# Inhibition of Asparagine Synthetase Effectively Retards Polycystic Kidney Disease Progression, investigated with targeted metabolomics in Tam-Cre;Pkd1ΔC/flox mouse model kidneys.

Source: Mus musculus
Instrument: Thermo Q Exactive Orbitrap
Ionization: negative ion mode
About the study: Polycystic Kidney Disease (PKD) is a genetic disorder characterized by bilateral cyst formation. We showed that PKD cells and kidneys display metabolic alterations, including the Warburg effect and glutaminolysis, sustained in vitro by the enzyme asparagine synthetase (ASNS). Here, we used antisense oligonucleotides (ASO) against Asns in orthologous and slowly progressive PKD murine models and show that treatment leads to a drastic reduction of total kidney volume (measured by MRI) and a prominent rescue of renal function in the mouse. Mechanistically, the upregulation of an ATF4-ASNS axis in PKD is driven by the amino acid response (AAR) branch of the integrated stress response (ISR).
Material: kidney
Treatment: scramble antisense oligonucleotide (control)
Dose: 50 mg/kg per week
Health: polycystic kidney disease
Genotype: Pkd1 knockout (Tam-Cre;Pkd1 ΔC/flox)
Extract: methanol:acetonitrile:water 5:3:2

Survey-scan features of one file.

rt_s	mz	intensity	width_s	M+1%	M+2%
110	229.145	4.3e5	2	17	-
110	542.742	3.6e5	2	-	-
110	544.740	3.4e5	2	-	-
110	241.144	2.6e5	3	-	-
110	888.639	2.6e5	1	-	-
110	298.156	2.6e5	2	-	-
110	664.891	2.4e5	1	-	-
110	440.819	2.3e5	1	-	-
110	446.813	2.2e5	1	-	-
110	101.024	2.0e5	31	-	-
110	666.889	2.0e5	1	-	-
110	371.208	1.9e5	1	-	-
110	262.096	1.9e5	1	-	-
110	235.137	1.8e5	1	-	-
110	485.823	1.6e5	1	-	-
110	546.738	1.4e5	1	-	-
110	564.749	1.4e5	2	-	-
110	301.121	1.4e5	1	-	-
110	157.069	1.3e5	4	-	-
110	303.145	1.1e5	2	-	-
110	143.071	1.0e5	15	-	-
110	101.061	9.8e4	19	-	-
110	648.879	9.4e4	1	-	-
110	572.824	8.3e4	1	-	-
110	646.881	8.0e4	1	-	-
110	586.839	8.0e4	1	-	-
110	261.985	7.3e4	9	-	-
110	662.893	6.5e4	1	-	-
110	289.166	6.2e4	5	-	-
110	431.229	5.5e5	2	19	-
110	187.134	5.0e5	2	12	-
110	112.986	4.6e5	6	-	-
110	89.024	3.5e5	14	-	-
110	498.289	2.2e5	2	37	-
110	149.061	2.0e5	3	-	-
110	380.051	1.7e5	4	-	-
110	279.127	1.6e5	3	-	-
110	317.124	1.6e5	3	-	-
110	252.161	1.3e5	1	-	-
110	269.085	1.2e5	1	-	-
